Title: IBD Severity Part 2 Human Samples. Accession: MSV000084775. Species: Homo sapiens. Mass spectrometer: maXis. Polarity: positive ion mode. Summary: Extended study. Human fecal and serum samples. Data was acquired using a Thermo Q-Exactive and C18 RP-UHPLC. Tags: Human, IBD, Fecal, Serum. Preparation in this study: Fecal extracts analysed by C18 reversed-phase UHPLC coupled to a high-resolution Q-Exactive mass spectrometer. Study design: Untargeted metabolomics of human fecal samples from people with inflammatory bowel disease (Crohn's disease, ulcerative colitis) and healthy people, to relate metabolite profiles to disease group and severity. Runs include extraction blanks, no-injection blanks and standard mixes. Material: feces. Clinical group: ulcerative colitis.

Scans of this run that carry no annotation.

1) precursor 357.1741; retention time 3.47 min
#ProductMz|norm. int.
86.032|5
86.097|100
87.099|8
107.050|4
120.079|11
121.082|4
131.051|5
136.073|5
149.053|4
151.073|4
182.066|8
196.094|14
198.077|4
199.180|56
200.183|11
210.119|5
214.053|5
227.176|27
233.068|7
245.184|20
246.195|4
277.095|7
282.081|4
297.114|4
313.144|4
335.160|14

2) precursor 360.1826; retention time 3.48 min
#ProductMz|norm. int.
86.096|100
91.053|3
116.071|5
120.080|8
130.088|5
136.075|4
149.060|5
199.180|54
200.040|4
200.186|10
227.178|9
228.181|5
243.046|3
245.185|16
246.190|5
256.146|3
358.167|4
358.274|3

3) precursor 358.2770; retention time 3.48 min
#ProductMz|norm. int.
72.077|4
86.096|100
93.070|4
95.059|5
98.095|4
111.049|4
124.991|6
132.101|7
139.040|4
150.039|4
193.065|4
196.098|8
197.099|4
199.178|19
217.049|4
233.071|4
245.185|9
262.117|4
282.082|5

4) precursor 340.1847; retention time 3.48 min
#ProductMz|norm. int.
70.065|21
84.043|25
111.041|24
120.082|18
124.075|39
129.101|16
137.058|24
164.071|80
165.073|34
177.112|23
182.083|17
183.099|17
229.133|23
237.080|24
245.125|21
249.119|20
251.078|20
277.094|26
292.110|18
315.664|27
322.122|17
323.162|17
337.167|20
337.670|100
338.143|25

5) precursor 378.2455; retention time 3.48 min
#ProductMz|norm. int.
72.080|21
84.080|12
86.096|32
87.100|5
104.056|6
115.046|5
120.081|100
121.083|5
136.075|6
139.084|5
159.092|5
166.081|6
172.114|6
178.138|5
180.106|9
185.165|14
197.123|5
199.089|5
202.028|6
207.122|5
211.132|6
217.141|9
229.156|5
239.100|5
260.067|5
275.117|5
337.196|5

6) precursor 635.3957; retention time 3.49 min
#ProductMz|norm. int.
72.079|5
86.097|8
87.042|7
89.060|86
90.065|5
120.082|6
129.102|5
131.070|13
133.085|100
136.074|11
175.096|5
177.112|40
178.115|5
179.128|5
200.139|5
203.076|5
215.102|7
219.120|6
221.135|5
227.100|4
229.117|5
244.135|6
245.076|6
327.190|5
333.077|7
342.208|7
528.633|5
614.977|5

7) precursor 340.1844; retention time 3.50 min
#ProductMz|norm. int.
84.080|17
86.096|17
108.079|18
125.082|38
136.074|33
137.080|15
146.023|14
151.074|17
161.065|20
164.071|100
165.071|80
166.071|18
174.075|15
182.079|30
183.083|17
200.884|16
201.086|16
265.086|26
295.909|14
315.658|25
337.672|35

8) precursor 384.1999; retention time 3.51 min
#ProductMz|norm. int.
84.081|40
120.081|100
121.083|41
129.103|22
130.065|17
149.082|25
163.079|17
210.114|19
226.993|17
229.046|20
235.113|19
247.066|16
260.121|27
281.122|19
300.915|19
309.081|22
341.076|18
345.135|23
351.170|17
382.184|30

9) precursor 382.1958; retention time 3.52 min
#ProductMz|norm. int.
89.061|8
99.043|10
120.081|32
129.055|11
133.081|8
147.045|7
151.076|6
166.085|10
205.050|8
209.072|9
237.920|6
260.126|6
288.142|19
289.138|13
301.083|6
329.164|6
347.175|10
379.177|35
379.681|28
380.183|100

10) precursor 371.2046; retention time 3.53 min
#ProductMz|norm. int.
69.033|20
70.065|30
84.080|29
87.043|39
89.060|36
99.045|83
111.045|31
120.079|21
124.075|28
131.072|24
133.086|72
150.038|31
177.108|22
180.102|32
195.153|24
215.051|20
245.051|24
267.100|24
269.017|20
280.116|23
303.147|42
305.158|34
307.164|20
331.099|24
331.171|47
347.167|100
349.182|60
369.208|26

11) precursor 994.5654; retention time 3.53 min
#ProductMz|norm. int.
644.010|11
645.018|4
671.324|7
768.377|100
769.381|43
770.381|11

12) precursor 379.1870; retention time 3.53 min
#ProductMz|norm. int.
72.081|8
84.080|7
89.059|10
120.082|20
121.080|7
123.041|7
129.104|9
131.000|6
143.120|5
170.055|6
180.100|6
189.049|5
219.150|19
229.161|6
233.074|6
243.069|6
245.120|5
254.110|6
260.113|9
268.091|7
277.096|6
291.126|7
321.127|5
341.118|5
349.188|8
357.163|10
377.177|6
379.182|100

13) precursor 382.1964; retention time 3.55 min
#ProductMz|norm. int.
99.043|7
99.988|8
120.081|17
124.076|11
133.087|7
146.062|8
151.071|7
166.086|6
180.101|100
181.108|16
182.074|7
213.129|6
257.073|6
278.085|6
287.154|9
299.134|7
303.172|23
304.175|8
323.078|6
325.094|7
328.184|8
338.080|6
363.043|7
364.213|18
379.182|9
379.683|12
380.148|6
380.185|37

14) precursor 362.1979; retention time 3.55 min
#ProductMz|norm. int.
70.064|16
86.096|25
89.060|22
120.079|18
133.086|20
152.070|16
164.085|14
166.086|26
175.076|16
177.112|35
203.084|15
221.137|21
237.144|15
239.148|16
245.069|16
245.754|14
251.083|15
260.132|14
303.036|16
337.674|43
359.185|20
359.686|100
360.184|44
360.682|21

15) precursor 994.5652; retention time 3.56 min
#ProductMz|norm. int.
379.195|4
644.008|11
654.454|4
671.325|8
739.339|4
768.377|100
769.382|47
770.387|12
806.177|4
890.381|4

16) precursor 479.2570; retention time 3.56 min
#ProductMz|norm. int.
70.066|18
86.097|32
89.058|22
104.052|19
120.081|49
130.067|14
133.090|16
136.073|12
166.088|24
173.130|19
185.165|13
187.145|32
215.140|24
219.150|12
221.118|18
229.158|26
255.148|12
263.143|24
265.154|25
272.175|17
281.150|12
303.168|13
352.105|15
397.679|12
413.143|13
476.244|100
476.740|55
477.242|54

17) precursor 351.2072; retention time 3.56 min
#ProductMz|norm. int.
86.097|17
89.060|83
120.080|23
124.990|13
131.068|20
133.087|100
134.089|16
144.080|11
166.090|10
177.113|42
180.104|9
211.064|14
221.146|17
228.058|9
243.122|8
287.148|8
295.164|8
302.090|8
305.076|14
305.159|12
308.195|8
323.086|10
331.175|8
335.105|10
343.094|10
347.166|15
349.104|10
349.192|8

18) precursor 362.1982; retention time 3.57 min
#ProductMz|norm. int.
70.066|35
120.081|45
133.086|39
166.086|65
180.105|48
187.144|83
206.116|36
208.097|36
229.119|35
276.083|35
277.093|32
278.102|45
298.117|45
301.082|39
337.169|100
343.116|36
344.022|35
359.690|52
360.161|51
360.201|67

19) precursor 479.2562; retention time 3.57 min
#ProductMz|norm. int.
70.065|17
84.082|15
86.095|16
89.060|25
116.068|15
120.082|14
127.083|16
129.103|21
133.088|20
159.088|22
180.104|15
185.129|14
187.145|30
205.083|18
215.143|16
216.132|14
231.103|14
263.138|47
269.147|20
272.174|18
303.167|38
353.131|15
354.122|16
355.114|14
444.706|15
476.241|100
476.740|39
477.273|31

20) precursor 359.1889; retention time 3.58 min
#ProductMz|norm. int.
84.045|6
86.096|100
87.100|7
132.103|5
147.047|6
183.063|8
199.180|67
200.187|19
205.262|5
206.112|5
213.143|5
218.099|9
227.174|10
245.185|13
251.085|12
254.094|5
277.100|12
295.052|7
297.099|8
321.125|11
337.166|6
357.098|6
357.136|5

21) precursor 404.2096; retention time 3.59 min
#ProductMz|norm. int.
69.036|23
72.079|13
86.060|12
86.096|36
89.060|12
99.046|26
110.072|14
120.079|16
129.103|14
130.071|15
133.086|14
144.101|11
161.062|14
166.088|15
180.052|11
233.066|13
304.133|13
305.158|14
312.178|16
333.162|11
357.169|14
360.181|15
379.183|11
391.196|24
398.375|13
401.191|29
401.694|100
402.199|26

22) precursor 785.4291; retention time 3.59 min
#ProductMz|norm. int.
86.095|80
279.138|88
356.194|75
462.156|75
783.469|100

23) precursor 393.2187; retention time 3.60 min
#ProductMz|norm. int.
69.033|17
84.080|23
86.097|100
87.044|20
89.059|65
99.043|36
110.071|26
120.080|18
129.103|88
133.085|39
157.134|21
178.116|17
229.152|16
235.089|21
253.093|24
257.136|17
261.132|41
287.141|28
303.136|22
305.160|42
331.173|21
347.167|41
348.172|19
349.185|61
350.112|16
367.135|35
375.201|37
391.197|47

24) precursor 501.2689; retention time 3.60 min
#ProductMz|norm. int.
70.065|11
86.097|40
87.045|8
89.060|25
120.080|26
124.077|9
132.103|14
133.086|22
136.076|14
167.076|9
171.114|9
175.080|8
180.102|10
183.157|9
215.142|26
217.104|13
229.152|17
244.091|9
262.125|9
263.136|29
283.174|12
284.195|12
302.152|13
383.267|9
498.250|100
498.748|80
499.253|36
499.757|13

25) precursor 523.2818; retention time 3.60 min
#ProductMz|norm. int.
86.095|15
120.081|42
129.103|16
173.131|21
180.102|42
181.113|15
185.128|20
187.143|16
199.182|24
201.126|16
217.150|17
220.094|16
227.177|32
261.124|17
263.131|26
279.173|18
332.194|15
349.183|19
362.202|19
393.159|22
403.061|16
458.009|15
507.221|16
520.224|22
520.262|100
520.765|32
521.210|27
521.262|37

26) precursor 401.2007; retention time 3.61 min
#ProductMz|norm. int.
70.066|91
86.096|92
87.100|62
115.962|62
120.079|61
158.094|64
166.082|100
245.083|90
251.077|94
259.100|61
262.132|67
262.923|66
277.118|72
279.133|95
304.136|84
309.121|62
332.144|64
355.091|67
365.151|63
379.178|91
398.215|73

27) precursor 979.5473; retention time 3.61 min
#ProductMz|norm. int.
136.074|100
155.070|100
551.267|93
560.759|81
566.136|84
720.286|81
944.682|85

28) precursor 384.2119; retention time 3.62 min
#ProductMz|norm. int.
86.096|8
87.045|13
89.058|12
110.072|8
111.044|15
116.069|7
120.045|7
120.081|12
129.056|7
133.085|31
167.095|12
177.113|21
180.103|10
181.108|9
233.068|13
240.111|14
249.121|9
251.089|10
260.125|8
267.138|10
277.096|9
278.102|9
349.653|7
359.679|12
362.180|8
381.196|41
381.698|100
382.195|39

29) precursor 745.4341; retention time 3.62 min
#ProductMz|norm. int.
742.396|100

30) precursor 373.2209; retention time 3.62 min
#ProductMz|norm. int.
86.096|6
89.059|100
90.063|6
110.070|6
122.062|10
124.078|7
131.071|8
133.086|78
135.098|5
136.075|7
144.077|22
150.035|8
166.087|15
177.112|52
178.114|10
180.098|17
191.075|6
219.099|6
219.117|8
221.137|13
222.123|6
265.163|6
282.095|5
288.151|9
303.144|13
335.180|6
341.102|8
347.167|6

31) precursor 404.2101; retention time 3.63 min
#ProductMz|norm. int.
70.066|56
72.082|28
84.082|22
86.097|100
89.060|28
91.055|17
110.071|20
116.071|18
120.080|69
124.076|15
129.103|33
130.066|19
130.086|13
132.104|13
136.074|24
166.088|33
180.100|16
206.083|17
206.114|23
229.154|14
279.131|67
287.149|21
303.163|14
401.201|24
401.286|15
401.694|27
402.135|13
402.190|14

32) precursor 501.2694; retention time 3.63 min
#ProductMz|norm. int.
70.065|17
86.095|29
89.060|52
120.082|44
129.101|22
133.085|87
136.076|23
143.118|17
151.098|19
157.137|16
169.135|18
173.079|16
187.144|19
201.123|45
215.140|64
229.155|38
234.173|18
263.138|18
279.148|19
283.172|28
287.149|27
442.160|16
483.177|16
486.229|22
498.249|100
498.759|87
499.245|32
499.759|22

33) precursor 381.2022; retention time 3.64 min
#ProductMz|norm. int.
89.060|100
124.075|30
133.087|20
171.116|27
196.085|31
240.112|34
251.075|23
258.134|41
259.130|57
277.094|42
303.102|23
303.180|27
359.183|60
365.147|33
379.146|26
379.184|20

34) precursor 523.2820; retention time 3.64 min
#ProductMz|norm. int.
70.065|5
86.097|7
87.045|6
89.060|14
104.051|9
120.082|7
133.087|20
134.088|7
153.060|5
155.070|11
172.114|5
177.112|10
178.121|7
180.103|9
201.110|9
229.155|32
239.153|6
261.142|5
303.166|7
305.162|5
311.180|5
419.223|11
460.133|6
512.286|10
520.268|100
520.768|88
521.268|41
521.760|11

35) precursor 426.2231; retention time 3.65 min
#ProductMz|norm. int.
86.097|44
89.059|21
99.045|16
120.084|16
126.089|10
133.087|15
149.062|14
157.138|12
166.085|10
180.100|14
201.121|16
208.099|11
227.104|10
245.080|10
245.185|16
260.136|11
277.099|18
281.149|11
282.125|12
303.155|10
348.162|11
349.177|17
363.139|13
393.214|12
407.206|12
423.207|85
423.708|100
424.206|39

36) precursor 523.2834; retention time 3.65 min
#ProductMz|norm. int.
86.096|10
87.044|8
89.061|15
111.046|8
120.080|6
129.102|10
133.086|13
136.074|10
159.092|6
166.087|5
173.078|6
177.112|8
217.105|9
229.157|25
230.151|6
231.117|6
239.148|5
245.130|6
259.116|6
327.173|5
335.220|5
371.230|6
389.185|6
426.203|5
467.122|5
520.266|100
520.766|69
521.267|38

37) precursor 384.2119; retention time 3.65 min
#ProductMz|norm. int.
110.074|49
120.080|74
146.119|56
209.107|52
226.153|46
239.936|47
258.140|55
265.171|75
295.156|56
314.138|63
331.116|56
364.129|60
367.087|59
381.195|58
381.699|77
382.206|100

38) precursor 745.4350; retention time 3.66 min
#ProductMz|norm. int.
116.069|100
116.086|48
164.068|46
180.101|63
187.145|52
229.154|72
303.170|54
386.743|46
387.104|58
437.298|47
447.207|50
453.317|74
473.147|46
521.232|65
523.773|87
591.264|63
742.278|46

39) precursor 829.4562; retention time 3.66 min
#ProductMz|norm. int.
116.070|77
123.047|50
147.077|68
166.086|60
169.067|49
182.075|79
205.133|87
215.136|62
244.132|64
245.130|100
263.145|62
361.177|64
368.151|51
408.919|50
540.201|53
541.196|56
610.709|56
619.298|52
669.685|56
677.118|49
727.116|53
732.863|51

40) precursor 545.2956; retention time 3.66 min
#ProductMz|norm. int.
86.095|23
89.064|13
120.080|15
129.103|14
133.086|14
136.076|21
169.104|12
182.081|12
202.171|12
215.141|24
216.147|14
219.112|12
229.154|43
230.152|12
300.146|19
314.205|16
336.141|12
494.242|14
505.185|13
510.219|13
525.284|13
530.202|13
536.824|13
542.278|100
542.781|60
543.218|14
543.276|39
543.780|20

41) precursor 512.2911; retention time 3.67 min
#ProductMz|norm. int.
86.097|11
89.060|19
111.045|8
120.082|7
129.103|4
133.087|25
136.075|6
177.113|6
185.129|7
199.095|4
215.138|12
217.104|6
223.145|4
229.158|11
243.124|5
244.130|4
261.131|15
284.197|7
298.203|4
339.170|4
349.180|6
389.176|4
393.212|12
437.236|8
481.272|6
509.292|100
510.208|4
510.299|39

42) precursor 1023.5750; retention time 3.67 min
#ProductMz|norm. int.
517.201|98
1021.518|100

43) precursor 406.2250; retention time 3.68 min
#ProductMz|norm. int.
89.059|45
116.072|13
133.087|33
144.079|17
177.113|20
403.210|52
403.710|100
404.209|56
404.701|12

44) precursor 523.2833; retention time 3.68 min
#ProductMz|norm. int.
86.098|10
89.060|25
95.050|9
111.046|7
133.087|32
137.059|9
155.067|12
177.108|18
180.104|15
187.111|8
187.144|11
215.143|7
227.174|22
235.095|7
243.125|8
279.168|8
295.167|10
301.114|13
372.140|9
437.232|8
449.970|7
498.317|10
504.187|8
520.263|100
520.766|74
521.184|8
521.266|27
521.761|18

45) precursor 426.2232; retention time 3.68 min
#ProductMz|norm. int.
84.083|9
86.096|41
89.059|10
120.081|26
133.086|10
134.098|15
142.057|11
174.136|9
180.102|100
181.105|16
217.101|10
245.188|13
255.090|12
281.150|10
302.153|12
303.128|10
304.134|22
305.188|19
343.050|10
353.212|10
363.039|10
365.133|13
381.203|10
387.076|20
401.696|10
423.205|23
423.706|12
424.205|23

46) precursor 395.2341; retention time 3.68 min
#ProductMz|norm. int.
86.096|7
89.060|100
90.064|6
108.086|4
110.073|4
120.079|6
124.076|9
131.071|4
133.085|75
134.087|5
144.078|39
149.060|7
166.090|15
167.070|11
177.111|58
178.116|5
180.102|29
188.103|8
199.180|6
221.137|19
273.126|5
287.143|5
303.173|7
304.173|4
305.161|8
339.063|5
347.093|6
347.166|4

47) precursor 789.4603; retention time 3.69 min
#ProductMz|norm. int.
89.061|44
133.087|35
173.082|35
221.139|38
785.422|86
785.487|44
786.424|100
787.412|37

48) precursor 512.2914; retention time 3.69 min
#ProductMz|norm. int.
70.065|6
86.094|7
120.080|9
129.101|12
139.039|7
143.115|7
155.114|7
166.088|10
171.112|34
177.112|6
180.103|15
183.148|10
203.138|7
208.105|6
211.147|8
215.140|20
217.118|7
229.155|100
230.156|18
284.198|12
306.120|6
342.237|9
393.211|8
437.242|11
481.266|8
509.292|36
510.213|7
510.295|31

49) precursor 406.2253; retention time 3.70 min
#ProductMz|norm. int.
85.086|15
89.060|36
120.080|51
133.087|48
144.076|34
147.049|14
166.088|24
177.112|35
180.100|22
196.081|18
200.140|20
206.119|28
221.048|18
227.100|27
271.134|15
279.140|30
289.157|16
329.096|16
348.082|18
364.220|21
381.192|26
381.692|22
403.209|56
403.710|100
404.207|56
404.706|21

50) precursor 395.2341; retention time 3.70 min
#ProductMz|norm. int.
86.097|15
89.059|92
133.085|100
134.090|7
135.094|8
149.061|10
150.059|8
166.091|14
167.071|16
177.112|31
180.101|24
181.103|7
187.146|8
199.183|12
210.060|7
221.141|18
252.131|6
255.098|7
303.167|15
329.121|9
335.098|6
338.054|6
339.059|7
340.066|6
350.152|7
393.207|12
395.230|7

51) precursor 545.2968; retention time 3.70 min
#ProductMz|norm. int.
89.060|12
95.049|5
107.069|5
129.104|7
133.086|18
177.114|13
187.144|7
199.098|10
215.138|8
239.152|5
301.153|5
303.169|6
331.175|7
349.182|10
393.213|7
442.766|6
478.235|5
521.270|6
542.278|100
542.778|92
543.283|41
543.787|16
